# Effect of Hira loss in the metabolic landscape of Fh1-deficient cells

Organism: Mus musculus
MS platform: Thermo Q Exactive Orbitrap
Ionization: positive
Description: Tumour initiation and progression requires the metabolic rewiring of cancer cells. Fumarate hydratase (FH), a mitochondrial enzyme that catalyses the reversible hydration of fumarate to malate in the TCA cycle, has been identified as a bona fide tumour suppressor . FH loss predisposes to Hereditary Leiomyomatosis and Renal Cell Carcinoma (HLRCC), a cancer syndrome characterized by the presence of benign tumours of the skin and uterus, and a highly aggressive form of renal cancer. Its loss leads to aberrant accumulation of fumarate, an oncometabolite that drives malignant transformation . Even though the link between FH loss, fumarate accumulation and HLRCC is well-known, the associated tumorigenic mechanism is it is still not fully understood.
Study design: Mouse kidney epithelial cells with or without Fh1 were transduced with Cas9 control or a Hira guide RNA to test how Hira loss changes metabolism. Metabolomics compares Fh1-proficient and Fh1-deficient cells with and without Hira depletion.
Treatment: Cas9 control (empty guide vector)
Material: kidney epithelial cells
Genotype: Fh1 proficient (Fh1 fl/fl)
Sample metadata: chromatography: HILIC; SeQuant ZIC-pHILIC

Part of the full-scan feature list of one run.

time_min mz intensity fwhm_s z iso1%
10.14 161.092 3.1e5 6 - -
10.15 634.269 2.2e6 12 - -
10.15 402.143 6.7e5 30 - -
10.15 156.071 6.1e5 13 - -
10.15 106.086 3.2e5 6 - -
10.17 212.120 4.9e5 6 - -
10.17 212.061 3.6e5 9 - -
10.17 105.794 3.5e5 10 - -
10.19 215.094 2.4e6 65 - -
10.19 405.199 4.9e5 12 - -
10.19 636.266 3.7e5 6 - -
10.19 336.147 3.4e5 7 - -
10.19 399.144 3.1e5 8 - -
10.21 88.039 2.1e6 10 - -
10.21 343.164 9.1e5 22 - -
10.21 244.165 8.8e5 12 - -
10.21 578.273 4.6e5 16 - -
10.21 275.103 4.5e5 19 - -
10.21 140.011 3.5e5 14 - -
10.21 144.085 3.5e5 24 - -
10.21 212.126 3.1e5 20 - -
10.23 382.200 1.7e6 24 - -
10.23 329.148 1.5e6 8 - -
10.23 317.137 1.1e6 7 - -
10.23 455.252 5.7e5 7 - -
10.23 635.272 5.6e5 12 - -
10.23 98.983 5.1e5 10 - -
10.23 365.104 4.0e5 8 - -
10.23 369.159 3.8e5 14 - -
10.23 610.182 3.8e5 17 - -
10.23 174.992 3.4e5 6 - -
10.23 89.107 2.3e5 9 - -
10.25 401.247 4.7e5 14 - -
10.25 271.151 3.6e5 12 - -
10.25 344.227 3.2e5 13 - -
10.25 329.091 3.0e5 5 - -
10.25 128.082 2.8e5 21 - -
10.25 200.173 2.6e5 13 - -
10.27 252.997 8.7e5 66 - -
10.27 572.270 7.6e5 7 - -
10.27 195.122 4.1e5 7 - -
10.27 401.194 3.0e5 6 - -
10.27 204.134 2.9e5 6 - -
10.27 212.012 2.5e5 13 - -
10.29 272.171 1.4e6 10 - -
10.29 316.161 5.4e5 10 - -
10.29 96.064 3.8e5 8 - -
10.29 300.194 3.2e5 3 - -
10.29 162.043 2.5e5 10 - -
10.29 246.133 2.3e5 34 - -
10.31 389.177 9.1e5 8 - -
10.31 438.201 7.3e5 9 - -
10.31 430.184 6.3e5 8 - -
10.31 637.133 4.4e5 8 - -
10.31 449.132 3.6e5 9 - -
10.31 235.154 2.5e5 15 - -
10.31 265.111 2.5e5 15 - -
10.31 86.096 2.2e5 5 - -
10.33 559.157 2.8e6 8 1 27
10.33 195.088 1.0e6 69 - -
10.35 102.055 2.5e6 5 - -
10.35 541.160 1.1e6 12 1 24
10.35 128.070 5.0e5 38 - -
10.35 345.077 4.0e5 7 - -
10.35 370.233 3.2e5 17 - -
10.37 361.171 5.1e5 9 - -
10.37 383.204 3.0e5 23 - -
10.39 198.052 2.1e6 10 - -
10.39 212.075 7.5e5 25 - -
10.39 320.036 7.4e5 8 - -
10.39 238.044 7.1e5 15 - -
10.39 215.102 7.0e5 52 - -
10.39 431.118 6.5e5 8 - -
10.39 506.204 5.1e5 10 - -
10.39 80.049 3.2e5 15 - -
10.41 88.076 1.9e6 16 - -
10.41 212.111 1.2e6 32 - -
10.41 523.146 1.1e6 9 1 16
10.41 77.021 1.0e6 24 - -
10.41 148.070 7.8e5 13 - -
10.41 76.021 5.2e5 6 - -
10.41 148.049 4.5e5 9 - -
10.41 469.703 3.8e5 31 - -
10.41 280.121 3.5e5 25 - -
10.42 179.048 1.5e6 14 - -
10.42 333.176 1.1e6 9 - -
10.42 233.059 5.4e5 18 - -
10.42 242.059 4.5e5 8 - -
10.42 428.036 3.5e5 16 - -
10.42 487.206 2.9e5 9 - -
10.44 136.062 9.1e5 29 - -
10.44 542.067 9.1e5 17 - -
10.44 615.174 8.5e5 17 1 26
10.44 172.060 7.6e5 6 - -
10.44 380.173 6.7e5 7 - -
10.44 162.022 4.6e5 5 - -
10.44 439.210 4.4e5 30 - -
10.44 220.081 4.2e5 9 - -
10.44 615.259 2.3e5 18 - -
10.46 276.118 2.7e6 9 - -
10.46 149.057 2.2e6 10 - -
10.46 310.095 1.7e6 21 - -
10.46 530.270 7.0e5 13 - -
10.46 422.183 5.1e5 18 - -
10.46 394.188 5.1e5 13 - -
10.46 196.080 5.0e5 55 - -
10.46 73.790 4.9e5 8 - -
10.46 297.159 4.6e5 12 - -
10.46 333.564 4.5e5 8 - -
10.46 406.202 4.3e5 25 - -
10.46 288.144 3.9e5 7 - -
10.46 419.187 2.5e5 7 - -
10.48 131.034 1.2e6 10 - -
10.48 85.048 8.1e5 11 - -
10.48 183.078 5.0e5 10 - -
10.48 401.247 5.0e5 21 - -
10.48 131.047 4.6e5 8 - -
10.48 396.168 4.5e5 22 - -
10.48 505.220 4.1e5 15 - -
10.48 290.072 3.4e5 8 - -
10.50 473.119 7.2e5 8 - -
10.50 175.071 6.6e5 10 - -
10.50 246.156 5.8e5 16 - -
10.50 438.178 4.0e5 14 - -
10.50 85.028 3.9e5 8 - -
10.50 136.087 3.7e5 11 - -
10.50 336.180 2.5e5 37 - -
10.52 189.087 8.2e5 10 - -
10.52 309.129 6.8e5 9 - -
10.52 283.122 3.4e5 28 - -
10.52 164.091 3.3e5 6 - -
10.52 72.081 3.3e5 9 - -
10.54 391.193 3.8e5 9 - -
10.54 276.166 3.5e5 8 - -
10.54 301.187 2.7e5 6 - -
10.56 136.021 5.7e5 12 - -
10.56 346.046 5.3e5 15 - -
10.56 198.084 2.9e5 6 - -
10.56 537.165 2.7e5 36 - -
10.58 587.247 4.4e5 21 - -
10.58 490.176 4.4e5 9 - -
10.58 380.129 3.9e5 7 - -
10.58 212.015 3.4e5 21 - -
10.58 221.138 2.6e5 9 - -
10.58 405.172 2.5e5 6 - -
10.60 199.144 4.1e5 12 - -
10.60 212.121 2.9e5 10 - -
10.60 637.156 2.6e5 8 - -
10.62 387.190 1.3e6 9 1 28
10.62 113.071 9.9e5 32 - -
10.62 391.284 3.2e5 25 - -
10.62 177.100 3.1e5 5 - -
10.62 385.196 3.1e5 9 - -
10.62 212.059 2.8e5 8 - -
10.62 429.237 2.8e5 6 - -
10.62 117.066 2.6e5 23 - -
10.62 258.153 2.6e5 14 - -
10.62 220.182 2.5e5 10 - -
10.62 129.138 2.5e5 9 - -
10.62 289.139 2.3e5 13 - -
10.64 460.195 1.7e6 9 1 17
10.64 190.071 1.4e6 10 - -
10.64 218.149 6.1e5 13 - -
10.64 248.160 5.9e5 12 - -
10.64 466.146 4.4e5 9 - -
10.64 255.058 4.3e5 9 - -
10.64 177.054 3.2e5 22 - -
10.64 200.103 2.8e5 7 - -
10.64 246.133 2.7e5 14 - -
10.64 227.139 2.6e5 9 - -
10.64 224.185 2.4e5 10 - -
10.65 88.076 2.1e6 14 1 5
10.65 298.096 6.7e5 18 - -
10.65 305.251 5.6e5 18 - -
10.65 469.070 4.4e5 17 - -
10.65 212.130 3.8e5 15 - -
10.65 124.059 2.7e5 8 - -
10.65 231.097 2.6e5 12 - -
10.65 317.154 2.5e5 6 - -
10.65 656.251 2.3e5 7 - -
10.67 304.113 1.0e6 10 - -
10.67 86.060 1.0e6 20 - -
10.67 126.055 6.5e5 31 - -
10.67 363.187 5.4e5 8 - -
10.67 98.983 4.5e5 13 - -
10.67 275.103 4.3e5 12 - -
10.67 92.071 4.0e5 15 - -
10.67 459.248 4.0e5 7 - -
10.67 384.220 3.9e5 24 - -
10.67 637.134 3.8e5 9 - -
10.67 125.090 3.6e5 30 - -
10.67 560.160 3.5e5 13 - -
10.67 405.199 3.4e5 6 - -
10.67 156.138 3.3e5 9 - -
10.67 149.071 3.2e5 5 - -
10.67 132.065 3.1e5 9 - -
10.67 157.074 2.8e5 10 - -
10.67 383.203 2.6e5 12 - -
10.67 212.062 2.6e5 9 - -
10.67 149.117 2.6e5 8 - -
10.67 230.140 2.5e5 15 - -
10.69 263.087 1.7e6 10 - -
10.69 365.105 1.1e6 14 1 19
10.69 74.060 8.0e5 30 - -
10.69 236.072 4.6e5 14 - -
10.69 139.050 4.0e5 13 - -
10.69 186.221 3.6e5 20 - -
10.69 187.127 3.5e5 17 - -
10.69 156.102 2.6e5 13 - -
10.69 232.117 2.5e5 13 - -
10.69 496.156 2.4e5 5 - -
10.69 299.161 2.4e5 7 - -
10.69 615.261 2.4e5 3 - -
10.69 446.167 2.3e5 15 - -
10.71 517.217 2.4e6 9 1 22
10.71 316.161 4.4e5 16 - -
10.71 200.173 2.8e5 13 - -
10.73 328.111 8.2e5 9 - -
10.73 343.123 6.7e5 15 - -
10.73 111.117 6.2e5 25 - -
10.73 353.206 3.9e5 15 - -
10.73 145.133 3.2e5 9 - -
10.73 486.280 3.1e5 9 - -
10.73 128.082 2.6e5 13 - -
10.73 267.097 2.3e5 6 - -
10.75 146.980 2.6e6 17 - -
10.75 120.065 2.5e6 38 - -
10.75 194.117 2.4e6 88 - -
10.75 160.097 1.9e6 42 - -
10.75 144.065 1.8e6 7 - -
10.75 190.107 1.5e6 39 - -
10.75 241.154 1.2e6 28 - -
10.75 187.107 1.2e6 31 - -
10.75 157.170 1.1e6 61 - -
10.75 116.070 1.1e6 24 - -
10.75 149.023 1.1e6 18 - -
10.75 157.097 9.9e5 16 - -
10.75 168.069 8.4e5 6 - -
10.75 212.112 8.3e5 8 - -
10.75 213.123 8.3e5 30 - -
10.75 178.122 8.2e5 25 - -
10.75 576.192 7.1e5 14 - -
10.75 231.133 6.7e5 17 - -
10.75 167.101 6.1e5 13 - -
10.75 146.081 6.1e5 10 - -
10.75 198.124 5.7e5 17 - -
10.75 126.102 5.5e5 14 - -
10.75 142.086 5.2e5 15 - -
10.75 225.134 5.1e5 12 - -
10.75 228.123 5.0e5 16 - -
10.75 177.087 4.8e5 9 - -
10.75 136.087 4.2e5 7 - -
10.75 130.159 3.9e5 5 - -
10.75 226.107 3.8e5 6 - -
10.75 142.097 3.8e5 7 - -
10.75 161.092 3.7e5 15 - -
10.75 89.071 3.7e5 18 - -
10.75 430.185 3.6e5 7 - -
10.75 199.180 3.6e5 15 - -
10.75 174.992 3.6e5 10 - -
10.75 97.040 3.4e5 6 - -
10.75 125.107 3.4e5 9 - -
10.75 96.064 3.4e5 13 - -
10.75 169.097 3.4e5 8 - -
10.75 433.203 3.3e5 8 - -
10.75 127.086 3.3e5 10 - -
10.75 172.096 3.3e5 12 - -
10.75 102.091 3.2e5 15 - -
10.75 246.079 3.0e5 5 - -
10.75 135.101 3.0e5 10 - -
10.75 190.957 3.0e5 12 - -
10.75 145.985 2.9e5 8 - -
10.75 235.154 2.8e5 9 - -
10.75 188.958 2.8e5 9 - -
10.75 202.180 2.7e5 10 - -
10.75 167.082 2.7e5 6 - -
10.75 198.089 2.6e5 10 - -
10.75 288.119 2.6e5 6 - -
10.75 308.196 2.6e5 13 - -
10.75 122.081 2.6e5 13 - -
10.75 165.102 2.6e5 15 - -
10.75 183.101 2.5e5 15 - -
10.75 111.092 2.5e5 13 - -
10.75 684.201 2.4e5 18 - -
10.75 176.092 2.4e5 6 - -
10.75 151.032 2.3e5 13 - -
10.77 88.039 1.8e6 9 - -
10.77 100.112 4.8e5 17 - -
10.77 138.066 3.8e5 6 - -
10.77 373.163 3.6e5 6 - -
10.77 157.061 3.6e5 8 - -
10.77 239.148 2.9e5 21 - -
10.79 88.076 1.6e6 13 - -
10.79 98.983 9.4e5 18 - -
10.79 116.034 7.4e5 8 - -
10.79 271.151 3.5e5 8 - -
10.79 74.024 3.5e5 7 - -
10.79 370.233 3.4e5 8 - -
10.79 106.086 3.4e5 10 - -
10.79 300.201 3.3e5 8 - -
10.79 155.081 2.8e5 7 - -
10.79 489.194 2.6e5 5 - -
10.81 412.112 6.0e5 7 - -
10.81 325.112 4.0e5 9 - -
10.83 86.095 4.1e5 14 - -
10.83 173.092 3.6e5 12 - -
10.85 275.052 9.1e5 9 - -
10.87 491.156 1.5e6 18 - -
10.87 184.056 1.4e6 27 - -
10.87 242.077 1.4e6 10 - -
10.87 513.139 5.8e5 14 - -
10.87 84.044 2.4e5 24 - -
10.89 263.054 1.8e6 31 - -
10.89 264.054 7.0e5 22 - -
10.89 130.123 6.6e5 35 - -
10.90 98.983 1.6e6 12 - -
10.90 339.108 1.1e6 10 - -
10.90 184.007 1.1e6 20 - -
10.90 86.096 9.4e5 7 - -
10.90 156.042 9.0e5 16 - -
10.90 242.126 8.5e5 15 - -
10.90 219.174 6.2e5 30 - -
10.92 473.138 2.4e6 36 - -
10.92 184.089 2.1e6 29 - -
10.92 323.174 1.2e6 27 - -
10.92 340.027 1.0e6 22 - -
10.92 428.108 9.9e5 24 - -
10.92 187.080 8.9e5 30 - -
10.92 80.973 4.5e5 10 - -
10.94 71.072 4.2e5 13 - -
10.96 369.144 1.6e6 27 - -
10.96 264.047 1.6e6 21 - -
10.96 86.095 6.8e5 15 - -
10.98 456.200 2.2e6 13 1 13
10.98 98.984 1.9e6 6 - -
10.98 606.248 1.9e6 22 - -
10.98 550.205 1.7e6 16 - -
10.98 184.054 1.7e6 15 - -
10.98 579.230 1.5e6 15 - -
10.98 91.783 7.3e5 23 - -
11.00 246.116 9.4e5 10 - -
11.00 166.026 8.2e5 8 - -
11.00 332.999 6.3e5 14 - -
11.00 168.113 2.6e5 9 - -
11.04 90.091 2.5e6 14 - -
11.04 80.973 5.1e5 9 - -
11.04 353.123 2.8e5 18 - -
11.04 284.032 2.3e5 7 - -
11.06 263.049 1.6e6 9 - -
11.06 285.119 6.7e5 5 - -
11.06 474.140 5.7e5 18 - -
11.08 184.094 8.8e5 13 - -
11.08 628.229 6.7e5 15 - -
11.08 184.118 5.1e5 9 - -
11.10 389.120 1.2e6 18 - -
11.10 638.193 6.5e5 17 - -
11.12 417.142 2.7e6 27 - -
11.12 425.044 9.6e5 23 - -
11.12 104.103 9.2e5 7 - -
11.12 86.096 8.4e5 15 - -
11.12 656.251 6.5e5 15 - -
11.12 607.251 5.3e5 18 - -
11.14 79.021 2.9e6 83 - -
11.14 377.150 1.2e6 25 - -
11.14 102.091 2.3e5 18 - -
11.16 397.167 6.9e5 20 - -
11.17 212.079 7.4e5 36 - -
11.17 276.118 5.2e5 3 - -
11.17 416.169 4.6e5 9 - -
11.19 88.076 1.7e6 17 - -
11.19 271.103 8.5e5 9 - -
11.19 126.055 6.9e5 16 - -
11.19 184.141 5.2e5 7 - -
11.19 98.789 4.4e5 29 - -
11.21 582.209 5.5e5 15 - -
11.23 489.114 1.7e6 9 - -
11.25 442.185 2.3e6 9 1 21
11.25 414.163 7.3e5 8 - -
11.25 86.096 6.0e5 13 - -
11.25 355.011 6.0e5 8 - -
11.27 213.094 2.5e6 76 - -
11.27 279.686 1.5e6 15 2 51
11.27 207.124 1.2e6 12 - -
11.27 157.170 1.1e6 21 - -
11.27 173.021 9.2e5 9 - -
11.27 531.135 7.9e5 13 - -
11.27 262.150 7.8e5 7 - -
11.27 140.011 7.3e5 18 - -
11.27 125.107 4.8e5 8 - -
11.27 158.165 4.4e5 24 - -
11.27 158.154 4.2e5 6 - -
11.27 370.233 3.9e5 12 - -
11.27 80.973 3.9e5 8 - -
11.29 348.070 1.7e6 16 - -
11.29 560.160 5.0e5 14 - -
11.33 445.164 2.9e6 20 1 16
11.33 250.051 1.9e6 13 - -
11.33 125.000 1.7e6 15 - -
11.33 578.273 5.5e5 12 - -
11.33 126.102 4.7e5 12 - -
